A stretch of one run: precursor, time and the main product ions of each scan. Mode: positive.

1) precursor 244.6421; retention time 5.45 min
[224.129 : 999, 170.084 : 589, 105.076 : 548, 107.092 : 351, 206.118 : 308, 97.975 : 304, 131.091 : 292, 91.061 : 274, 81.078 : 263, 119.092 : 255, 215.125 : 253, 203.064 : 244, 196.099 : 238, 159.122 : 234]

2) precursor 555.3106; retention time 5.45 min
[555.310 : 999, 333.209 : 240, 85.036 : 205, 130.092 : 117, 131.077 : 114, 189.168 : 100, 144.107 : 100, 455.316 : 98, 274.114 : 74, 164.043 : 70, 122.032 : 68, 119.091 : 66, 203.184 : 65, 183.070 : 63]

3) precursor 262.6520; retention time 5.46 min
[224.129 : 999, 170.083 : 314, 215.124 : 299, 233.133 : 282, 206.119 : 273, 105.076 : 220, 107.091 : 219, 119.093 : 180, 183.091 : 179, 197.107 : 162, 196.099 : 158, 177.091 : 155, 159.121 : 153, 169.075 : 153]

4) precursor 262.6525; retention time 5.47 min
[224.129 : 999, 233.134 : 431, 215.124 : 284, 170.084 : 235, 196.098 : 227, 206.117 : 219, 105.076 : 217, 107.091 : 216, 169.075 : 185, 197.109 : 178, 131.092 : 169, 183.091 : 162, 159.123 : 162, 95.092 : 160]

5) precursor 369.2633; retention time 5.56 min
[369.262 : 999, 355.266 : 773, 367.247 : 455, 254.209 : 208, 147.122 : 201, 213.169 : 190, 159.123 : 148, 157.108 : 146, 199.150 : 142, 145.106 : 137, 119.091 : 133, 161.138 : 132, 105.077 : 129, 173.137 : 106]

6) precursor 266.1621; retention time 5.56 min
[224.129 : 999, 233.137 : 563, 215.122 : 490, 170.082 : 383, 149.100 : 307, 95.092 : 271, 169.076 : 270, 107.091 : 256, 206.118 : 254, 159.123 : 216, 93.077 : 210, 197.110 : 203, 105.076 : 193, 145.107 : 175]

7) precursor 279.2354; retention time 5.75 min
[225.137 : 999, 95.092 : 744, 81.077 : 588, 93.077 : 509, 121.108 : 490, 147.123 : 482, 109.107 : 460, 271.127 : 418, 135.123 : 390, 177.091 : 354, 105.076 : 331, 107.092 : 327, 133.107 : 322, 119.092 : 322]

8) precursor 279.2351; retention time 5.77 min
[225.137 : 999, 95.092 : 636, 107.092 : 499, 271.124 : 468, 184.099 : 466, 109.107 : 432, 121.107 : 422, 105.076 : 418, 93.077 : 402, 81.077 : 397, 135.123 : 392, 177.090 : 370, 119.092 : 356, 133.107 : 355]

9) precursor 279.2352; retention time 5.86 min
[229.157 : 999, 220.151 : 756, 238.162 : 549, 225.137 : 416, 224.128 : 390, 107.092 : 388, 109.107 : 371, 161.137 : 369, 147.122 : 340, 95.092 : 327, 211.149 : 287, 135.123 : 266, 133.107 : 253, 81.078 : 245]

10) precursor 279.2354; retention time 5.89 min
[229.157 : 999, 220.153 : 805, 238.162 : 418, 107.091 : 387, 105.076 : 255, 95.092 : 238, 109.108 : 222, 161.138 : 222, 135.123 : 215, 225.138 : 206, 147.122 : 203, 81.076 : 175, 133.106 : 175, 119.091 : 167]

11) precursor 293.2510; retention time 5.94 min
[240.142 : 999, 224.129 : 745, 159.123 : 621, 222.132 : 588, 231.138 : 579, 215.123 : 573, 95.092 : 379, 161.138 : 377, 107.092 : 344, 206.117 : 320, 133.106 : 309, 213.126 : 302, 81.078 : 301, 121.108 : 274]

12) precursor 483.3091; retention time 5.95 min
[483.310 : 999, 149.102 : 297, 481.294 : 138, 433.281 : 107, 189.132 : 104, 409.350 : 100, 478.217 : 88, 461.258 : 80, 424.276 : 79, 433.785 : 76, 445.298 : 66, 147.123 : 49, 333.243 : 47, 335.193 : 47]

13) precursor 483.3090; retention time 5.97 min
[483.310 : 999, 149.102 : 295, 189.132 : 131, 481.289 : 111, 433.281 : 78, 424.781 : 55, 445.295 : 55, 465.299 : 54, 333.243 : 54, 424.279 : 54, 478.216 : 52, 415.270 : 52, 461.261 : 51, 460.206 : 50]

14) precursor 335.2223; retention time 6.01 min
[151.081 : 999, 335.223 : 389, 159.124 : 124, 191.113 : 106, 93.077 : 84, 95.092 : 82, 177.097 : 76, 135.120 : 73, 121.104 : 68, 189.169 : 62, 151.058 : 60, 91.061 : 56, 187.151 : 53]

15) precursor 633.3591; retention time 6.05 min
[633.358 : 999, 85.036 : 112, 130.091 : 92, 144.107 : 82, 536.238 : 79, 411.255 : 71, 274.115 : 51, 563.378 : 50, 131.092 : 43, 122.034 : 41, 145.106 : 36, 472.341 : 31, 117.077 : 30, 456.316 : 29]

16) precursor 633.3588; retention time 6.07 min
[633.358 : 999, 85.036 : 96, 536.236 : 96, 144.108 : 94, 130.092 : 92, 411.256 : 74, 563.380 : 60, 145.107 : 45, 131.092 : 45, 122.033 : 45, 274.113 : 43, 117.076 : 34, 183.070 : 34, 164.042 : 33]

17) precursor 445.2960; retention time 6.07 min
[445.296 : 999, 85.036 : 197, 443.238 : 147, 306.283 : 86, 442.354 : 80, 149.102 : 79, 415.202 : 77, 149.138 : 74, 191.112 : 73, 135.122 : 71, 147.122 : 67, 109.107 : 63, 443.285 : 62, 287.228 : 59]

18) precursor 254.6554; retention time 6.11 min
[225.137 : 999, 107.092 : 812, 170.083 : 749, 105.076 : 585, 123.046 : 572, 177.091 : 568, 184.098 : 556, 93.077 : 515, 81.077 : 495, 130.053 : 474, 119.091 : 469, 147.123 : 463, 217.079 : 445, 178.099 : 432]

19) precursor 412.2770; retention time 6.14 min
[357.282 : 999, 358.286 : 289, 247.173 : 160, 161.139 : 156, 215.184 : 140, 135.123 : 137, 149.137 : 112, 163.154 : 107, 147.122 : 106, 261.189 : 105, 195.143 : 102, 395.228 : 102, 109.108 : 94, 121.106 : 89]

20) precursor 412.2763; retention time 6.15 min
[357.282 : 999, 358.285 : 274, 215.185 : 165, 147.124 : 144, 149.139 : 141, 135.123 : 136, 161.139 : 132, 275.203 : 120, 247.173 : 101, 133.107 : 100, 95.091 : 97, 175.153 : 95, 261.189 : 94, 395.227 : 93]

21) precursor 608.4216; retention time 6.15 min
[357.282 : 999, 449.260 : 454, 358.285 : 291, 467.270 : 228, 431.249 : 173, 450.262 : 129, 447.243 : 104, 468.272 : 67, 432.252 : 51, 339.272 : 41, 247.174 : 41, 359.287 : 39, 413.239 : 39, 215.184 : 36]

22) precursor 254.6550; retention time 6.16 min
[107.092 : 999, 225.136 : 846, 170.083 : 779, 93.077 : 670, 95.092 : 669, 105.076 : 667, 177.092 : 626, 143.060 : 607, 217.079 : 580, 91.061 : 578, 109.107 : 565, 184.099 : 522, 197.108 : 467, 119.092 : 463]

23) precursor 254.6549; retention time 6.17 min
[225.136 : 999, 93.077 : 800, 107.091 : 717, 119.091 : 625, 177.092 : 604, 91.061 : 597, 130.053 : 573, 170.083 : 571, 217.080 : 559, 81.077 : 541, 105.076 : 511, 95.092 : 480, 109.108 : 467, 147.123 : 394]

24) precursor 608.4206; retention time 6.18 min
[357.281 : 999, 449.259 : 441, 358.285 : 280, 467.270 : 211, 431.249 : 156, 450.263 : 121, 447.242 : 92, 468.274 : 58, 432.252 : 49, 413.241 : 43, 247.173 : 39, 339.271 : 39, 215.183 : 38, 359.288 : 36]

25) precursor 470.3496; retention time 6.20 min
[470.350 : 999, 85.035 : 471, 277.220 : 342, 144.108 : 157, 135.123 : 152, 121.107 : 142, 147.123 : 93, 379.251 : 91, 278.224 : 86, 259.211 : 83, 95.092 : 78, 161.137 : 72, 361.241 : 71, 133.106 : 70]

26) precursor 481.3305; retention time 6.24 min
[481.330 : 999, 306.284 : 119, 437.264 : 97, 450.264 : 77, 149.101 : 75, 397.274 : 64, 432.249 : 45, 307.283 : 44, 468.267 : 30, 189.132 : 28, 184.080 : 26, 438.267 : 24, 479.278 : 21, 398.275 : 20]

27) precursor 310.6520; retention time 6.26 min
[266.037 : 999, 238.042 : 484, 248.027 : 483, 220.033 : 222, 240.057 : 205, 202.022 : 199, 222.049 : 190, 230.016 : 178, 204.039 : 170, 123.050 : 147, 267.041 : 137, 284.047 : 135, 119.091 : 133, 159.123 : 111]

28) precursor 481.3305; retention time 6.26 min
[481.331 : 999, 149.101 : 123, 306.283 : 94, 437.267 : 90, 397.273 : 66, 432.252 : 53, 450.263 : 48, 189.133 : 38, 479.280 : 37, 307.283 : 32, 109.107 : 29, 81.077 : 27, 414.246 : 26, 315.234 : 23]

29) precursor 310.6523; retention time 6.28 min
[266.037 : 999, 238.041 : 390, 248.028 : 367, 220.033 : 291, 240.059 : 273, 222.049 : 268, 230.019 : 155, 202.022 : 148, 284.050 : 131, 204.038 : 123, 159.123 : 115, 123.050 : 100, 186.027 : 98, 147.123 : 96]

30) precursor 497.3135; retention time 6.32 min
[497.314 : 999, 495.307 : 230, 461.298 : 142, 333.245 : 121, 461.794 : 106, 367.221 : 80, 479.312 : 63, 184.076 : 63, 449.259 : 55, 149.103 : 52, 187.042 : 49, 494.337 : 49, 334.247 : 46, 165.097 : 42]

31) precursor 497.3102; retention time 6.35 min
[495.310 : 999, 333.243 : 607, 461.295 : 490, 479.314 : 323, 184.078 : 305, 461.793 : 246, 131.078 : 195, 275.205 : 186, 334.241 : 180, 331.229 : 163, 494.340 : 152, 179.076 : 144, 449.261 : 143, 149.103 : 137]

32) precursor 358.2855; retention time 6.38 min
[135.123 : 999, 147.123 : 924, 215.184 : 866, 133.107 : 783, 161.138 : 738, 107.091 : 688, 149.138 : 670, 121.107 : 655, 95.093 : 587, 119.091 : 584, 109.107 : 569, 247.173 : 551, 105.076 : 541, 175.154 : 517]

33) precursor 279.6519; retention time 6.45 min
[184.078 : 999, 104.113 : 431, 216.983 : 377, 228.984 : 329, 125.006 : 312, 198.974 : 216, 149.017 : 213, 86.103 : 201, 180.962 : 196, 112.997 : 186, 131.006 : 186, 107.092 : 183, 225.139 : 182, 95.093 : 175]

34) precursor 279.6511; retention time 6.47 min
[184.078 : 999, 104.114 : 839, 225.139 : 665, 125.005 : 414, 81.076 : 377, 136.938 : 374, 93.076 : 359, 180.962 : 350, 154.947 : 348, 172.958 : 336, 149.019 : 320, 216.982 : 320, 198.973 : 311, 95.092 : 281]

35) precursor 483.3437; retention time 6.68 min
[483.345 : 999, 481.330 : 319, 308.296 : 27, 446.286 : 26, 149.099 : 23, 201.169 : 22, 189.129 : 19, 480.281 : 17, 151.081 : 17, 95.091 : 15, 123.121 : 13, 173.139 : 13, 333.243 : 13, 147.122 : 12]

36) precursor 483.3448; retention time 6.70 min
[483.345 : 999, 481.328 : 151, 441.339 : 15, 151.080 : 13, 149.104 : 11, 308.295 : 10, 189.135 : 10, 480.277 : 9, 147.121 : 9, 173.140 : 9, 465.293 : 8, 464.289 : 8, 332.232 : 7, 81.079 : 7]

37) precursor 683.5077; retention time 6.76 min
[683.508 : 999, 680.442 : 30, 681.452 : 26, 680.942 : 19, 351.257 : 18, 681.885 : 16, 279.241 : 11, 148.010 : 10, 352.260 : 8, 679.907 : 8, 353.208 : 7, 355.245 : 7, 680.382 : 7, 355.222 : 7]

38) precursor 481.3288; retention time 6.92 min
[481.329 : 999, 317.248 : 247, 187.041 : 90, 318.252 : 72, 165.095 : 51, 184.077 : 49, 104.114 : 44, 149.102 : 24, 479.318 : 24, 125.006 : 20, 293.278 : 20, 479.277 : 18, 343.223 : 18, 86.103 : 17]

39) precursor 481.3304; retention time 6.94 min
[481.330 : 999, 317.249 : 110, 187.041 : 41, 318.250 : 32, 104.114 : 30, 165.096 : 28, 184.078 : 28, 479.310 : 17, 479.279 : 15, 293.276 : 11, 86.103 : 10, 149.100 : 9, 355.219 : 9, 205.125 : 8]

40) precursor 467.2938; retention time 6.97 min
[467.301 : 999, 465.298 : 397, 149.102 : 337, 189.133 : 270, 427.282 : 163, 175.116 : 118, 173.141 : 72, 187.156 : 64, 203.146 : 64, 109.109 : 58, 465.224 : 53, 412.363 : 52, 223.113 : 51, 320.210 : 49]

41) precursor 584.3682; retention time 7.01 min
[584.366 : 999, 548.356 : 230, 548.858 : 137, 131.075 : 110, 549.357 : 50, 133.090 : 26, 549.863 : 23, 259.139 : 21, 117.097 : 21, 103.084 : 20, 327.180 : 17, 201.102 : 16, 99.086 : 15, 519.343 : 14]

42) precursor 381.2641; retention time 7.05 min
[381.264 : 999, 337.207 : 209, 355.218 : 83, 135.121 : 58, 147.123 : 50, 105.077 : 46, 133.104 : 44, 338.210 : 43, 353.201 : 35, 159.123 : 34, 175.154 : 34, 319.190 : 33, 171.124 : 29, 356.223 : 29]

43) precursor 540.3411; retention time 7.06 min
[540.339 : 999, 504.329 : 93, 504.832 : 42, 131.075 : 27, 132.108 : 25, 505.327 : 22, 117.098 : 19, 511.847 : 16, 511.340 : 16, 175.141 : 15, 537.319 : 15, 201.103 : 12, 361.187 : 12, 103.045 : 11]

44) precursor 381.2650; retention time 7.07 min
[381.266 : 999, 337.211 : 172, 353.202 : 102, 355.216 : 68, 135.122 : 63, 338.210 : 58, 356.221 : 54, 319.195 : 43, 149.135 : 42, 261.108 : 41, 119.094 : 40, 229.197 : 40]

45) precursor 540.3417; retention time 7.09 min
[540.341 : 999, 504.332 : 73, 504.836 : 30, 511.345 : 28, 131.076 : 28, 117.097 : 24, 361.186 : 20, 505.341 : 17, 175.139 : 14, 512.351 : 13, 132.108 : 12, 201.105 : 12, 86.104 : 10, 242.288 : 10]

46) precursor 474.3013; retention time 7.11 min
[474.301 : 999, 438.290 : 577, 438.793 : 215, 165.096 : 103, 439.289 : 82, 149.100 : 76, 95.093 : 66, 131.077 : 61, 430.306 : 59, 189.132 : 57, 181.083 : 54, 109.106 : 50, 135.121 : 48, 151.082 : 47]

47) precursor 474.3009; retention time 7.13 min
[474.300 : 999, 438.291 : 369, 438.794 : 261, 165.096 : 146, 107.092 : 83, 201.098 : 81, 151.081 : 73, 131.078 : 65, 133.108 : 62, 139.032 : 58, 149.102 : 54, 471.354 : 53, 179.076 : 52, 161.139 : 50]

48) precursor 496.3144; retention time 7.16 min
[496.314 : 999, 493.291 : 70, 116.078 : 58, 155.015 : 54, 460.810 : 44, 467.311 : 42, 467.818 : 40, 165.098 : 31, 494.353 : 31, 493.336 : 31, 447.257 : 29, 460.288 : 26, 331.229 : 26, 184.079 : 25]

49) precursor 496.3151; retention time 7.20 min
[496.314 : 999, 155.014 : 58, 493.287 : 47, 494.336 : 34, 184.075 : 30, 116.076 : 29, 123.123 : 29, 493.340 : 28, 117.059 : 25, 331.216 : 25, 494.299 : 25, 117.096 : 24, 157.108 : 22, 119.090 : 22]

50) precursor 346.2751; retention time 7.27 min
[346.275 : 999, 345.240 : 148]

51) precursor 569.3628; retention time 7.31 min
[569.362 : 999, 533.346 : 34, 165.097 : 26, 117.097 : 26, 533.852 : 24, 142.945 : 24, 540.359 : 21, 131.074 : 16, 540.861 : 16, 175.137 : 15, 361.188 : 13, 419.231 : 11, 242.290 : 11, 477.265 : 10]

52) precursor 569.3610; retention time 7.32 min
[569.361 : 999, 165.096 : 31, 142.944 : 30, 533.354 : 24, 540.359 : 22, 117.097 : 21, 361.188 : 15, 533.851 : 13, 540.858 : 12, 131.075 : 11, 389.252 : 10, 419.223 : 10, 477.274 : 10, 175.136 : 9]

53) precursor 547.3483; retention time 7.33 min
[547.348 : 999, 518.344 : 29, 511.335 : 28, 175.138 : 25, 117.096 : 25, 511.838 : 24, 487.283 : 22, 505.327 : 22, 523.333 : 22, 518.843 : 16, 545.346 : 15, 313.200 : 13, 375.211 : 13, 491.282 : 12]

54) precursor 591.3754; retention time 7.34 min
[591.373 : 999, 555.364 : 37, 117.097 : 24, 589.407 : 24, 347.171 : 22, 562.368 : 20, 175.141 : 19, 589.365 : 18, 521.294 : 17, 555.866 : 16, 579.338 : 16, 233.181 : 15, 556.368 : 15, 463.254 : 14]

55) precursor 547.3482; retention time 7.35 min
[547.347 : 999, 117.098 : 29, 523.336 : 28, 518.346 : 24, 518.846 : 21, 487.281 : 20, 511.833 : 19, 103.046 : 18, 317.161 : 17, 519.353 : 15, 511.339 : 15, 433.234 : 15, 545.360 : 14, 505.318 : 13]

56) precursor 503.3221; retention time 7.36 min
[503.321 : 999, 467.310 : 420, 501.358 : 218, 467.811 : 210, 468.314 : 106, 131.076 : 72, 500.377 : 56, 468.811 : 38, 403.235 : 35, 201.104 : 31, 457.281 : 29, 117.096 : 28, 230.119 : 24]

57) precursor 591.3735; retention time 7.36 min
[591.374 : 999, 555.361 : 53, 562.374 : 42, 555.862 : 34, 117.098 : 31, 589.406 : 30, 131.077 : 30, 347.170 : 28, 589.376 : 28, 405.216 : 20, 148.010 : 18, 556.361 : 18, 562.883 : 16, 579.334 : 16]

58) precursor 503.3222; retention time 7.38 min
[501.356 : 999, 503.322 : 535, 467.311 : 187, 467.810 : 91, 468.310 : 51, 500.358 : 34]

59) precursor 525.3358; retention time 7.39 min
[525.335 : 999, 184.078 : 383, 104.114 : 67, 496.328 : 54, 185.083 : 35, 125.007 : 32, 341.308 : 25, 489.829 : 25, 117.097 : 24, 506.359 : 23, 489.329 : 22, 353.299 : 19, 496.827 : 18, 258.110 : 18]

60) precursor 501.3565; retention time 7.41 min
[501.356 : 999, 499.376 : 97, 467.309 : 78, 499.334 : 50, 467.812 : 45, 131.077 : 26, 498.360 : 23, 201.102 : 20, 117.096 : 14]

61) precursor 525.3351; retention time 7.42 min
[525.335 : 999, 184.078 : 230, 496.834 : 57, 104.114 : 49, 496.325 : 42, 142.945 : 37, 489.333 : 30, 185.084 : 24, 125.005 : 22, 258.120 : 20, 389.214 : 20, 523.352 : 19, 353.304 : 18, 86.103 : 17]

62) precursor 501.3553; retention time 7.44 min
[501.358 : 999, 499.374 : 112, 467.310 : 69, 467.810 : 45, 498.361 : 37, 166.093 : 26, 477.323 : 20]

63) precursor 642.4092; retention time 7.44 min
[642.410 : 999, 606.398 : 172, 606.903 : 148, 131.076 : 139, 469.369 : 99, 165.096 : 96, 357.233 : 80, 346.276 : 79, 607.400 : 73, 343.228 : 69, 339.224 : 59, 321.244 : 56, 117.100 : 35, 639.492 : 34]

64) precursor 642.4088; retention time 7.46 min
[642.408 : 999, 606.396 : 67, 469.369 : 66, 346.272 : 51, 131.075 : 49, 606.897 : 38, 165.096 : 38, 357.233 : 35, 117.097 : 32, 339.224 : 31, 613.405 : 30, 175.139 : 27, 607.399 : 25, 639.480 : 24]

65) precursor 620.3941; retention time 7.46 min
[620.396 : 999, 584.385 : 172, 131.077 : 115, 584.887 : 75, 117.099 : 50, 321.243 : 49, 617.411 : 38, 585.394 : 25, 353.203 : 21, 591.397 : 21, 371.215 : 19, 584.844 : 17, 618.412 : 17, 165.098 : 16]

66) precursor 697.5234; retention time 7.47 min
[697.524 : 999, 694.419 : 77, 694.915 : 67, 612.418 : 44, 695.433 : 35, 117.096 : 33, 175.137 : 27, 695.919 : 24, 233.179 : 17, 695.499 : 16, 612.922 : 16, 447.294 : 13, 625.379 : 13, 683.416 : 12]

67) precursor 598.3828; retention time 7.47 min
[598.383 : 999, 562.371 : 146, 131.076 : 93, 562.870 : 68, 175.137 : 41, 299.261 : 33, 563.376 : 31, 117.097 : 26, 279.237 : 23, 135.122 : 13, 569.893 : 12, 596.372 : 12, 133.093 : 12, 259.143 : 11]

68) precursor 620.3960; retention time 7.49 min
[620.395 : 999, 117.097 : 64, 584.389 : 57, 584.887 : 34, 131.077 : 31, 175.136 : 21, 617.403 : 19, 591.389 : 17, 233.182 : 13, 347.169 : 13, 585.385 : 12, 371.215 : 12, 591.895 : 12, 389.252 : 11]

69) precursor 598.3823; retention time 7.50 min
[598.382 : 999, 562.371 : 67, 562.872 : 40, 117.097 : 34, 175.139 : 24, 131.075 : 19, 569.377 : 18, 569.879 : 17, 361.182 : 14, 299.262 : 12, 563.374 : 11, 103.047 : 11, 279.235 : 10, 233.175 : 10]

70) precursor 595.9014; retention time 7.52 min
[569.384 : 999, 117.097 : 907, 175.137 : 614, 419.225 : 578, 593.354 : 562, 562.365 : 532, 361.185 : 480, 87.051 : 406, 103.046 : 385, 569.881 : 380, 562.875 : 370, 594.350 : 360, 331.215 : 338, 535.310 : 320]

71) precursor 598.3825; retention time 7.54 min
[598.381 : 999, 117.096 : 26, 593.354 : 22, 569.375 : 21, 477.265 : 17, 595.455 : 15, 175.137 : 14, 535.307 : 12, 569.884 : 12, 233.179 : 12, 419.228 : 11, 103.045 : 10, 562.371 : 9, 361.185 : 9]

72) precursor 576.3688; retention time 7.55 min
[576.369 : 999, 117.097 : 35, 175.138 : 24, 547.368 : 24, 540.362 : 22, 547.864 : 21, 375.202 : 20, 491.284 : 20, 253.219 : 15, 548.374 : 12, 157.108 : 11, 99.088 : 11, 131.077 : 10, 317.161 : 10]

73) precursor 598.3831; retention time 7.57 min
[598.382 : 999, 117.096 : 36, 595.454 : 33, 569.377 : 29, 175.139 : 22, 103.046 : 20, 569.881 : 20, 419.226 : 17, 593.355 : 15, 477.267 : 14, 361.184 : 14, 535.310 : 13, 562.372 : 13, 596.460 : 12]

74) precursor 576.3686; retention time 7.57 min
[576.369 : 999, 117.097 : 30, 175.138 : 24, 547.365 : 24, 103.046 : 23, 540.360 : 17, 235.210 : 16, 375.206 : 16, 491.284 : 16, 547.867 : 14, 433.246 : 14, 217.200 : 13, 549.325 : 13, 99.087 : 12]

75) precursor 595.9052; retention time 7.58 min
[117.097 : 999, 535.309 : 685, 175.138 : 576, 569.378 : 542, 361.186 : 510, 562.376 : 489, 593.345 : 350, 477.265 : 318, 569.884 : 318, 103.046 : 305, 309.244 : 293, 313.200 : 280, 157.111 : 277, 233.178 : 277]

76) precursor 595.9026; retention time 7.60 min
[117.098 : 999, 309.242 : 871, 569.376 : 673, 562.363 : 670, 569.875 : 566, 175.137 : 505, 389.255 : 500, 331.209 : 473, 233.182 : 449, 562.868 : 371, 592.393 : 369, 593.397 : 363, 594.356 : 347, 593.354 : 291]

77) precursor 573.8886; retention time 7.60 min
[547.364 : 999, 117.095 : 701, 131.076 : 655, 175.137 : 520, 433.242 : 492, 491.284 : 471, 103.046 : 410, 133.093 : 410, 253.221 : 382, 375.195 : 347, 572.340 : 319, 540.859 : 316, 217.198 : 301, 549.317 : 293]

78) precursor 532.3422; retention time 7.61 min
[532.341 : 999, 496.330 : 455, 496.836 : 275, 497.332 : 147, 131.075 : 108, 529.321 : 42, 103.081 : 38, 230.122 : 38, 530.348 : 36]

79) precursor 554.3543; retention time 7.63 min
[554.355 : 999, 525.851 : 36, 117.097 : 35, 525.352 : 34, 331.177 : 25, 518.851 : 22, 131.078 : 17, 313.201 : 16, 331.210 : 14, 175.140 : 13, 505.296 : 12, 389.222 : 11, 447.246 : 10, 552.355 : 10]

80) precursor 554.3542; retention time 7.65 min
[554.355 : 999, 525.853 : 40, 525.357 : 34, 518.346 : 28, 505.291 : 25, 117.096 : 24, 117.061 : 19, 389.214 : 19, 371.241 : 16, 133.092 : 13, 518.847 : 12, 354.075 : 12, 175.139 : 10, 517.328 : 10]

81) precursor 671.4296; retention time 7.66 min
[671.427 : 999, 635.918 : 71, 131.075 : 66, 635.418 : 60, 279.235 : 53, 117.096 : 44, 233.180 : 34, 175.137 : 31, 636.430 : 27, 261.224 : 23, 115.079 : 21, 277.221 : 19, 669.434 : 19, 133.091 : 19]

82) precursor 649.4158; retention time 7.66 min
[649.414 : 999, 131.077 : 119, 613.407 : 110, 613.897 : 60, 335.254 : 37, 647.444 : 32, 117.097 : 26, 175.139 : 26, 614.405 : 23, 646.480 : 22, 620.413 : 21, 233.175 : 18, 646.390 : 18, 103.081 : 17]

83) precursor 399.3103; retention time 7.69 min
[399.311 : 999, 337.206 : 200, 133.108 : 60, 215.187 : 46, 188.111 : 44, 149.138 : 44, 123.049 : 36, 161.137 : 32, 203.188 : 31, 397.232 : 31, 257.229 : 30]

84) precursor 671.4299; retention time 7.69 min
[671.428 : 999, 117.096 : 60, 175.137 : 33, 131.075 : 24, 635.420 : 22, 233.179 : 21, 642.927 : 20, 279.235 : 18, 391.196 : 16, 668.420 : 14, 635.920 : 13, 642.421 : 13, 371.238 : 12, 348.290 : 11]

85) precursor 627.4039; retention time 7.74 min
[627.405 : 999, 117.097 : 36, 175.139 : 31, 103.045 : 17, 598.909 : 17, 477.273 : 16, 419.228 : 15, 131.076 : 13, 335.193 : 12, 313.205 : 12, 361.185 : 12, 598.403 : 11, 593.355 : 10, 233.180 : 10]

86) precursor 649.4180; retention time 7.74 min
[649.418 : 999, 117.097 : 35, 175.140 : 25, 335.260 : 25, 620.417 : 22, 579.332 : 15, 255.164 : 14, 463.256 : 13, 131.078 : 13, 613.398 : 12, 233.180 : 12, 405.212 : 11, 521.298 : 11, 389.250 : 11]

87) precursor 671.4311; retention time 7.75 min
[671.430 : 999, 117.097 : 44, 449.237 : 24, 642.429 : 23, 175.141 : 22, 389.253 : 21, 333.151 : 20, 348.288 : 18, 623.362 : 18, 635.405 : 17, 391.196 : 16, 331.217 : 16, 157.127 : 14, 507.282 : 14]

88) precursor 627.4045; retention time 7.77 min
[627.404 : 999, 117.097 : 28, 598.399 : 27, 361.184 : 24, 175.139 : 22, 477.269 : 19, 535.310 : 18, 419.226 : 17, 103.044 : 15, 593.358 : 13, 598.910 : 12, 303.144 : 11, 233.180 : 11, 147.071 : 10]

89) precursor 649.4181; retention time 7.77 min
[649.418 : 999, 335.260 : 159, 117.097 : 42, 175.140 : 34, 471.384 : 31, 336.263 : 30, 620.415 : 19, 463.255 : 17, 103.046 : 16, 233.181 : 16, 521.288 : 16, 620.919 : 15, 647.464 : 15, 131.076 : 14]

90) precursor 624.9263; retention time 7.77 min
[622.031 : 999, 175.139 : 829, 117.098 : 819, 598.401 : 719, 621.418 : 649, 103.045 : 495, 361.187 : 492, 535.308 : 481, 419.228 : 448, 477.273 : 393, 598.899 : 393, 313.203 : 370, 593.355 : 364, 621.926 : 324]

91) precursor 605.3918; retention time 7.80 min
[605.389 : 999, 375.201 : 29, 165.096 : 28, 117.096 : 26, 576.385 : 24, 175.139 : 22, 549.325 : 19, 576.898 : 19, 603.416 : 19, 491.290 : 18, 157.128 : 14, 602.380 : 14, 389.252 : 13, 87.051 : 13]

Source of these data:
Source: Mus musculus
Instrument: impact
Material: feces
Method: LC-MS C18 positive ESI, maXis Impact
Treatment: Trypanosoma cruzi infection (CL+Luc)
Latitude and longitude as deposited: 32.84 N, 117.26 W
Time: day 14 post-infection
Extract: 50% methanol
Health: Chagas disease (infected)
Infection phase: post
